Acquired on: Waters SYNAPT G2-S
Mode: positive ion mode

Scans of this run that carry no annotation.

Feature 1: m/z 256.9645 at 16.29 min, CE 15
BEGIN PEAKS
95.0547=41
98.9784=34
155.0969=100
173.0081=41
189.0556=36
200.9707=41
240.1297=48
252.1242=64
252.1355=36
END PEAKS

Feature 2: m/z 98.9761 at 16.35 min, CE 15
BEGIN PEAKS
51.0216=55
54.3918=49
56.3240=59
60.3673=37
61.3944=43
63.5164=86
64.2543=69
65.6800=55
72.1836=63
74.3622=33
82.2396=55
94.0949=45
94.4138=100
END PEAKS

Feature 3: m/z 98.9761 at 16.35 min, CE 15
BEGIN PEAKS
84.9344=100
96.7894=34
END PEAKS

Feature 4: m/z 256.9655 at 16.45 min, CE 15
BEGIN PEAKS
98.9777=51
116.9280=34
154.9308=76
158.0130=100
197.0632=53
END PEAKS

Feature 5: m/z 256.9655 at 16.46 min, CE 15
BEGIN PEAKS
98.9762=100
107.9275=18
112.0951=32
112.9250=21
215.0993=56
END PEAKS

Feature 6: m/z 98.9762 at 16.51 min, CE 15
BEGIN PEAKS
54.0461=40
65.9996=42
68.9687=49
77.9351=100
84.9694=97
87.9517=58
END PEAKS

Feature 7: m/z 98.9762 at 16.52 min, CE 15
BEGIN PEAKS
50.2440=15
74.0312=100
END PEAKS

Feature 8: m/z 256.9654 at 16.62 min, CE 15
BEGIN PEAKS
98.9737=41
98.9773=18
154.9353=34
182.1891=37
199.9909=95
205.1878=92
212.1275=100
222.9922=39
234.9943=37
END PEAKS

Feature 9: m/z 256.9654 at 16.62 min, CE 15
BEGIN PEAKS
84.0433=76
116.9327=48
176.0900=76
178.0994=100
178.9672=52
200.9901=59
242.1961=62
END PEAKS

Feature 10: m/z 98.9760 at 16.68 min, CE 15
BEGIN PEAKS
53.0769=100
59.0359=54
61.9298=85
65.9993=46
66.9279=59
70.9394=49
71.8949=39
84.9057=44
88.9289=59
89.0840=59
92.1235=41
END PEAKS

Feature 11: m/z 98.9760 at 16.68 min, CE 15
BEGIN PEAKS
72.9344=100
91.5219=64
END PEAKS

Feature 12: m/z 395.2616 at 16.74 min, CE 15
BEGIN PEAKS
69.0347=46
171.1169=39
180.1040=91
187.0960=39
211.2211=41
214.9587=43
216.1304=48
288.1628=50
300.1692=73
325.9568=41
328.1775=62
350.2030=66
372.7383=100
378.2392=59
END PEAKS

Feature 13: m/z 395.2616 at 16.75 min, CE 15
BEGIN PEAKS
161.0734=26
174.7844=26
239.1378=66
256.9640=41
321.6665=35
321.6743=100
327.6761=56
328.1677=26
349.2191=29
350.2266=25
367.7645=50
372.7337=84
382.9336=31
395.2634=48
END PEAKS

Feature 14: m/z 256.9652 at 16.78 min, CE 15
BEGIN PEAKS
50.0511=38
91.0228=42
96.0831=55
99.0776=85
111.0511=38
114.9031=38
117.0057=55
181.1066=53
192.8184=50
197.0109=45
215.1061=100
221.2006=43
239.0279=50
244.0003=43
END PEAKS

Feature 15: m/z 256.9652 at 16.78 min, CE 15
BEGIN PEAKS
97.0070=27
98.9755=100
157.1878=42
180.1695=29
190.9990=36
203.0818=85
209.0107=47
END PEAKS

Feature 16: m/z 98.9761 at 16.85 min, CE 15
BEGIN PEAKS
54.0594=100
59.9175=63
60.9659=67
64.9338=37
75.1006=47
88.0674=55
88.0831=39
90.9624=58
END PEAKS

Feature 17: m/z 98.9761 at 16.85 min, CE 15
BEGIN PEAKS
61.4567=100
END PEAKS

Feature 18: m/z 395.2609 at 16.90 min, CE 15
BEGIN PEAKS
71.8812=35
90.0651=28
103.0678=33
157.0768=35
161.0804=28
253.8204=32
299.1443=51
322.1724=32
328.1760=35
350.2061=51
372.7307=72
372.7368=67
373.7382=54
395.2636=100
END PEAKS

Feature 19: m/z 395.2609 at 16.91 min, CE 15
BEGIN PEAKS
224.2439=100
234.1354=28
242.1573=39
299.1455=30
327.6734=52
327.6792=34
346.7531=29
350.2061=25
350.2296=35
372.7337=59
374.8845=33
375.2062=26
389.2653=30
395.2645=58
END PEAKS

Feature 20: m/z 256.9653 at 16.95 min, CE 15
BEGIN PEAKS
61.8943=56
71.9164=74
96.8560=74
100.9556=54
123.0498=54
127.9015=58
140.9673=50
142.8972=100
146.0833=54
173.0262=56
190.1479=54
231.1740=84
232.8776=88
256.9621=78
END PEAKS

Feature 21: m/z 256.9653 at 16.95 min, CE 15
BEGIN PEAKS
98.0535=81
98.9764=72
115.9592=47
173.0705=42
176.9369=56
180.1157=58
192.9835=100
214.7468=86
217.2723=44
223.0235=53
234.9724=67
254.1653=39
END PEAKS

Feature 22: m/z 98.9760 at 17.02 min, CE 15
BEGIN PEAKS
64.9105=100
69.0014=33
69.8782=42
84.0084=33
91.0098=89
95.0413=33
END PEAKS

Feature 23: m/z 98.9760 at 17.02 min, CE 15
BEGIN PEAKS
61.2144=100
96.2241=86
END PEAKS

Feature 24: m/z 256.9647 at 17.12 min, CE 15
BEGIN PEAKS
63.0317=67
75.0815=100
101.1404=79
108.9082=60
111.8486=60
114.9186=75
135.1559=62
136.0957=65
193.9034=67
207.1281=98
213.1010=77
221.2072=65
221.7762=81
234.1115=67
END PEAKS

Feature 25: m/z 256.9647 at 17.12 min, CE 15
BEGIN PEAKS
116.9811=40
136.0518=100
154.1048=29
155.0739=36
159.1210=24
186.7964=24
193.9814=37
194.9878=20
201.2256=23
208.9948=25
239.0954=21
END PEAKS

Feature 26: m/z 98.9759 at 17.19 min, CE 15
BEGIN PEAKS
53.3818=54
53.5492=68
57.0975=67
59.1049=67
59.6569=74
61.2376=56
67.5333=100
71.2670=77
71.7011=57
74.0805=80
75.4405=51
75.7168=65
90.7874=60
95.9196=54
END PEAKS

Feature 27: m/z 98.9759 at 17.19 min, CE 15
BEGIN PEAKS
71.7839=100
END PEAKS

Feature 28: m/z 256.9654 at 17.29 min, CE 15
BEGIN PEAKS
55.0209=37
60.0049=42
65.9123=58
82.0590=100
98.9754=85
138.9104=45
161.9817=49
164.1346=40
173.1105=42
197.0977=81
199.9237=43
210.9990=66
228.0993=45
236.9274=39
END PEAKS

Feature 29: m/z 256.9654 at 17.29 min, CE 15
BEGIN PEAKS
52.0576=55
103.0375=34
117.0426=100
151.0956=55
192.9824=66
210.9886=86
215.9564=59
236.1308=45
END PEAKS

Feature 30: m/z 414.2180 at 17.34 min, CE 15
BEGIN PEAKS
70.0716=71
84.0240=49
96.8714=55
180.9037=49
200.2143=53
208.0612=54
256.9663=80
262.8219=57
339.1679=65
359.8362=100
362.7583=47
363.2594=71
374.3462=51
396.2069=59
END PEAKS

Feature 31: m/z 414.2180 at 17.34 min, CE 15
BEGIN PEAKS
81.9223=26
84.0812=38
98.9758=34
182.9987=40
211.0975=30
216.9536=77
243.1096=36
294.1234=100
301.7930=43
306.3427=44
326.9645=26
372.7161=54
389.1777=26
410.2628=49
END PEAKS

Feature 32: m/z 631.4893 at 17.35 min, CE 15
BEGIN PEAKS
256.9686=4
257.1782=8
316.2494=100
317.2514=20
END PEAKS

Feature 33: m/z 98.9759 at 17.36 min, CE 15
BEGIN PEAKS
51.0038=33
51.9379=27
58.0543=31
67.0168=41
67.0492=31
67.9201=25
71.0701=25
72.9786=34
73.0279=22
74.0371=22
74.0459=47
90.8955=61
92.9987=100
94.0047=30
END PEAKS

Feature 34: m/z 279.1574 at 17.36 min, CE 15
BEGIN PEAKS
120.9636=49
123.0407=41
131.0860=45
161.1587=64
191.9333=54
194.9951=38
196.1068=54
198.9803=51
201.0501=91
202.0513=54
218.8130=100
221.2536=41
263.2121=46
264.2156=38
END PEAKS

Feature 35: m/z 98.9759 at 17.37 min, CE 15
BEGIN PEAKS
56.7874=100
END PEAKS

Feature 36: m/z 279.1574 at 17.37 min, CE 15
BEGIN PEAKS
175.0191=75
265.0211=80
267.0854=100
279.1568=80
END PEAKS

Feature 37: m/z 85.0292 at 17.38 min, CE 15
BEGIN PEAKS
54.9444=15
56.9259=28
58.9299=21
59.8957=42
59.9623=100
62.9286=13
69.9743=28
71.0438=20
71.1001=26
77.9389=47
79.9057=16
80.0954=23
83.0922=27
END PEAKS

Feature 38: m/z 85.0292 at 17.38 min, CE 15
BEGIN PEAKS
51.2326=20
54.3396=22
60.7926=100
END PEAKS

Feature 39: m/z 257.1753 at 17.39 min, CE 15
BEGIN PEAKS
64.9570=14
80.9375=14
85.0285=52
97.1203=22
98.9761=100
100.1370=19
134.9938=14
136.9225=36
147.0861=15
158.0137=29
166.9405=23
176.2044=45
200.0245=46
253.9467=19
END PEAKS

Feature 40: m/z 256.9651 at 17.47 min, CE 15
BEGIN PEAKS
98.9758=49
98.9820=43
112.0754=32
113.1313=37
123.9041=32
129.0695=100
136.9196=42
136.9257=34
146.0860=37
158.0119=29
192.9792=37
200.1037=35
207.0978=43
209.0114=34
END PEAKS

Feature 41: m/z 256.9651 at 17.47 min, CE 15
BEGIN PEAKS
64.0273=100
93.0701=23
96.9830=23
98.9754=32
113.9539=28
153.0917=28
155.0685=23
178.9673=32
212.1274=22
214.9564=25
215.1103=74
END PEAKS

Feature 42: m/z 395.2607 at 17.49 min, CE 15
BEGIN PEAKS
109.9992=55
135.0342=57
145.0078=52
149.0233=39
149.1569=75
250.9485=59
270.2349=44
281.1863=45
315.2782=53
343.2814=55
367.6705=44
372.7253=48
372.7337=50
395.2570=100
END PEAKS

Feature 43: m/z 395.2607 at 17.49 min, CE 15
BEGIN PEAKS
110.0617=32
163.1131=24
230.1316=34
232.1304=33
281.1863=44
299.1509=59
319.3041=75
321.6750=100
327.2530=40
350.6905=35
372.7323=54
373.7345=74
385.9040=39
395.2631=77
END PEAKS

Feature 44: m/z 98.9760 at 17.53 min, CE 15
BEGIN PEAKS
54.9979=27
67.9092=60
70.0384=37
79.9844=28
82.8895=32
85.0681=63
87.9228=82
87.9612=87
89.8661=23
92.9503=100
94.9284=48
96.0918=53
END PEAKS

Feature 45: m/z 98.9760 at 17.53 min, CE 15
BEGIN PEAKS
50.6959=19
52.6247=100
52.6571=22
62.6256=24
70.3927=28
96.2333=27
END PEAKS

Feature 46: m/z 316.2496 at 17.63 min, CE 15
BEGIN PEAKS
85.0294=38
149.0605=23
193.0200=24
203.0758=31
207.9888=30
223.0444=30
234.8027=28
250.9715=36
258.7856=33
264.2383=36
266.8046=49
272.1419=28
287.1697=33
316.2512=100
END PEAKS

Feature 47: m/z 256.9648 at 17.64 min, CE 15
BEGIN PEAKS
147.0796=76
167.0854=41
189.1367=62
192.9854=59
199.1120=56
208.0609=44
225.0046=59
240.0970=100
END PEAKS

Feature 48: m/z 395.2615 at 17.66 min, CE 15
BEGIN PEAKS
64.8836=46
68.0905=32
197.0811=40
251.1716=32
256.9630=47
266.9751=32
291.3448=33
327.6743=44
344.2014=37
349.2130=33
352.0451=33
372.4195=31
372.7311=72
395.2630=100
END PEAKS

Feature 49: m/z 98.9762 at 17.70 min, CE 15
BEGIN PEAKS
57.9025=100
75.1028=75
83.9996=50
90.9300=81
END PEAKS

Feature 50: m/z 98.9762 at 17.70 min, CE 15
BEGIN PEAKS
74.5026=100
END PEAKS

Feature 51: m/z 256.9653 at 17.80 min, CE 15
BEGIN PEAKS
50.9585=24
70.9945=20
84.9951=31
98.9754=100
134.1011=26
146.8319=22
151.8365=26
179.0325=26
183.0661=19
190.1480=43
191.0713=37
193.9826=20
198.9988=21
239.1642=48
END PEAKS

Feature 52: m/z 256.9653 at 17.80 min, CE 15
BEGIN PEAKS
65.9299=47
70.9124=47
98.9758=72
116.0922=97
135.8609=100
136.9216=56
158.9390=66
192.9824=65
202.0966=50
225.0224=53
226.8264=50
232.1327=44
252.1241=56
END PEAKS

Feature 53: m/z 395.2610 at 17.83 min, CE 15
BEGIN PEAKS
72.9917=35
82.9786=29
139.8545=30
147.0808=39
165.1078=32
199.1920=48
220.0551=42
259.2183=41
326.7442=63
332.1901=31
344.7090=30
373.2315=35
373.7344=50
395.2577=100
END PEAKS

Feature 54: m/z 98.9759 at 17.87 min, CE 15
BEGIN PEAKS
52.9035=67
59.9672=45
75.8912=100
76.0001=58
80.9268=70
92.9369=45
95.0555=78
97.0795=45
END PEAKS

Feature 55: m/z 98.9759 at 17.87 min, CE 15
BEGIN PEAKS
59.4197=100
76.3553=68
END PEAKS

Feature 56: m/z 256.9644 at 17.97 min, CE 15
BEGIN PEAKS
54.0581=100
66.8951=33
88.8630=32
89.0689=59
107.9628=54
118.9999=36
121.8721=33
140.1034=52
157.0925=48
183.1699=36
192.9854=46
199.0439=37
241.7840=35
254.2971=38
END PEAKS

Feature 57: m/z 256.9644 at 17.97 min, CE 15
BEGIN PEAKS
58.0197=14
98.9750=31
111.1279=14
128.0633=42
141.0706=18
147.0145=29
158.0137=100
196.9189=23
204.1039=19
226.1784=33
END PEAKS

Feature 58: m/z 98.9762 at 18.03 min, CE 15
BEGIN PEAKS
51.0792=53
61.9614=47
66.0473=49
73.9170=100
75.9387=47
86.1028=59
91.9581=47
END PEAKS

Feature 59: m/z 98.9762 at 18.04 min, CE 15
BEGIN PEAKS
55.4993=86
55.5288=57
59.6336=85
61.9679=57
65.0792=66
77.7811=96
83.1654=100
87.9182=54
88.7331=53
89.3842=68
END PEAKS

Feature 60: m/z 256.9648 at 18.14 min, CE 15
BEGIN PEAKS
98.9774=90
101.9458=36
103.8619=38
111.0754=36
115.9668=100
131.8388=67
182.0176=36
210.9973=86
229.1695=40
232.8426=57
245.2700=36
END PEAKS

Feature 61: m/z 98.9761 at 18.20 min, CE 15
BEGIN PEAKS
52.2947=77
53.0952=47
58.6550=64
66.4350=100
68.6779=74
91.8023=97
END PEAKS

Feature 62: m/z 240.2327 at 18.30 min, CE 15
BEGIN PEAKS
62.9173=52
63.0761=45
88.0071=54
92.0862=46
95.8627=59
95.9975=54
98.9754=82
135.9194=45
160.0820=46
193.0188=48
198.9884=100
203.1137=86
213.9057=62
240.2324=98
END PEAKS

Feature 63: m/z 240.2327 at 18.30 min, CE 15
BEGIN PEAKS
98.9598=24
98.9771=98
154.8845=30
158.0119=31
164.9494=18
182.1006=18
183.1757=19
191.9992=24
193.0005=17
193.0217=16
222.7744=20
240.2321=100
END PEAKS

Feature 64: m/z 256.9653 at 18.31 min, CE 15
BEGIN PEAKS
91.8727=34
93.8786=48
93.9323=51
114.9218=42
115.9621=31
118.0643=45
120.0169=28
120.9694=29
124.8900=100
160.0820=36
161.0953=61
176.2084=27
228.0037=46
247.1908=38
END PEAKS

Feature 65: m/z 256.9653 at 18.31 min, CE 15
BEGIN PEAKS
53.0296=63
59.0620=61
62.0597=47
66.0862=32
156.9318=31
158.0136=49
159.1292=73
170.0394=100
176.0349=67
191.9996=61
193.0017=31
230.9272=53
END PEAKS

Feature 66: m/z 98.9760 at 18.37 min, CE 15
BEGIN PEAKS
57.8906=33
57.9115=33
58.0547=26
60.0180=64
68.9401=33
72.8948=25
78.1049=31
90.9636=100
93.8977=33
95.0051=26
END PEAKS

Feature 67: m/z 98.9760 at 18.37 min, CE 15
BEGIN PEAKS
63.6641=72
65.6606=49
73.7236=100
86.9169=68
90.4586=91
END PEAKS

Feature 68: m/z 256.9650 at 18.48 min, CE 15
BEGIN PEAKS
63.9665=54
76.0118=43
98.9764=45
114.9221=100
115.9644=54
124.9846=46
175.9896=41
180.2165=54
197.8060=68
197.9753=75
211.2611=44
236.2704=67
237.2647=44
240.1173=65
END PEAKS

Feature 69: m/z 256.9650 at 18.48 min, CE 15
BEGIN PEAKS
120.9812=65
133.9768=83
140.0015=83
158.9440=74
219.1770=100
END PEAKS

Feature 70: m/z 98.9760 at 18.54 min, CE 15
BEGIN PEAKS
67.9890=100
73.9376=30
79.0283=28
79.9732=85
84.0299=32
89.0449=30
91.0980=30
END PEAKS

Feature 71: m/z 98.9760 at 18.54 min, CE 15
BEGIN PEAKS
56.7290=100
69.4804=85
87.2207=75
END PEAKS

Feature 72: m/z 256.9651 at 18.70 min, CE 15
BEGIN PEAKS
58.0707=55
76.0149=72
108.0321=55
122.8912=52
126.9281=60
139.0637=51
154.8417=55
172.8376=100
191.0521=58
217.0133=51
225.7849=52
235.0562=64
244.8274=49
252.9967=52
END PEAKS

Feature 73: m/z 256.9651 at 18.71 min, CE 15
BEGIN PEAKS
54.0532=100
98.9777=52
99.0603=41
118.9244=100
167.0924=67
179.1705=29
201.0208=29
211.1458=33
211.9473=52
227.1063=31
234.9911=33
END PEAKS

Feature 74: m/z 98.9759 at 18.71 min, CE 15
BEGIN PEAKS
50.0181=25
56.9285=30
58.0769=32
60.9905=42
64.0543=30
79.0791=33
79.8745=35
83.8877=100
85.9969=28
93.0922=26
93.9507=54
96.0228=28
END PEAKS

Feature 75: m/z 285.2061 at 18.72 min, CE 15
BEGIN PEAKS
84.0816=30
85.0295=100
165.0638=32
183.1757=74
185.0857=30
187.2243=30
213.1712=48
229.1007=36
253.9633=56
261.2553=42
END PEAKS

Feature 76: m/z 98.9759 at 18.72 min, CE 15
BEGIN PEAKS
86.8492=100
END PEAKS

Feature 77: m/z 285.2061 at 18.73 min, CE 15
BEGIN PEAKS
85.0293=100
104.1241=41
140.1044=80
167.0670=39
180.9591=39
201.9724=48
252.9403=43
END PEAKS

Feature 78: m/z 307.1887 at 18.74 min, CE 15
BEGIN PEAKS
65.0408=46
94.9959=77
145.9556=41
145.9699=57
158.8234=43
159.0549=57
219.1414=51
227.0049=57
230.1081=68
253.0617=76
253.2985=100
297.2151=51
END PEAKS

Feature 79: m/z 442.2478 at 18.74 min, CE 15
BEGIN PEAKS
75.0677=49
83.1021=58
98.9776=83
176.1016=47
182.9982=43
223.1423=49
258.9262=57
324.9915=75
341.0196=53
383.1733=60
387.1713=51
392.7733=57
393.1883=75
404.9279=100
END PEAKS

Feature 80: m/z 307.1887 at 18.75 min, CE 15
BEGIN PEAKS
126.1094=29
161.1355=31
178.0892=31
187.0384=100
187.2328=51
221.9753=51
225.7908=49
256.9472=47
269.8919=49
END PEAKS

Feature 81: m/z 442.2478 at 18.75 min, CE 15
BEGIN PEAKS
78.9856=28
98.0626=36
98.9736=31
98.9767=100
112.0765=34
136.0936=45
277.1546=47
280.9380=28
282.9658=43
359.1554=28
386.9404=32
396.7422=38
400.9332=45
426.3454=41
END PEAKS

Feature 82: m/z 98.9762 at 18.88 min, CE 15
BEGIN PEAKS
51.0489=61
56.0730=61
61.0860=48
63.0804=57
71.0240=100
74.0377=52
74.1050=49
76.0064=43
90.9110=39
93.9736=34
END PEAKS

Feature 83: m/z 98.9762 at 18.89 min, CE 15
BEGIN PEAKS
51.9140=31
59.8300=39
60.9539=57
96.3126=100
97.2199=40
END PEAKS

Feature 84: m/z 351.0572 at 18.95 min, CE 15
BEGIN PEAKS
88.0438=44
149.0540=46
162.8766=46
163.1219=47
165.9514=44
168.1035=51
202.8174=66
226.7476=65
235.9897=100
292.9169=46
302.7678=74
319.2552=49
336.3279=86
351.0542=60
END PEAKS

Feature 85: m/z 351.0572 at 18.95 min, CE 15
BEGIN PEAKS
61.0093=8
73.0564=10
89.1084=11
119.0865=12
191.1135=8
198.9544=9
240.2366=14
264.1218=10
273.2138=10
288.7014=9
294.9008=14
317.7408=15
336.3216=8
351.0567=100
END PEAKS

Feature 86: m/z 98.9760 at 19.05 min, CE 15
BEGIN PEAKS
54.9659=21
80.0846=18
82.0277=28
85.0681=25
89.0615=100
90.9788=49
90.9999=27
94.9522=18
END PEAKS

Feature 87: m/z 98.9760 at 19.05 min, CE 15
BEGIN PEAKS
54.9707=100
54.9949=87
74.0298=64
79.9137=72
END PEAKS

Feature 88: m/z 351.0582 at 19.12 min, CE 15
BEGIN PEAKS
80.0869=51
118.8651=52
125.0977=62
134.1086=79
178.7830=58
233.0561=48
259.1671=52
289.2562=94
310.3085=52
325.9614=48
329.7050=56
336.3303=100
337.3316=51
351.0549=98
END PEAKS

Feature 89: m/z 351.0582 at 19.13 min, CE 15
BEGIN PEAKS
55.0550=31
130.8911=28
157.8580=51
160.8806=42
179.1192=30
192.0797=39
213.1583=32
232.2259=29
242.0907=26
248.9874=45
268.7131=44
288.1822=39
336.3284=100
351.0576=75
END PEAKS

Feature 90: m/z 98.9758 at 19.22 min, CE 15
BEGIN PEAKS
52.0394=74
53.0209=56
55.0172=53
56.0274=99
63.0888=85
68.8795=85
69.9204=94
70.9200=91
79.8706=56
79.9100=56
79.9282=100
82.0900=68
91.9131=56
92.9892=56
END PEAKS

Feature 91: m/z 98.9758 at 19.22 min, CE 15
BEGIN PEAKS
66.0738=100
73.1733=72
74.1297=72
80.3078=66
90.1429=78
91.2381=47
END PEAKS
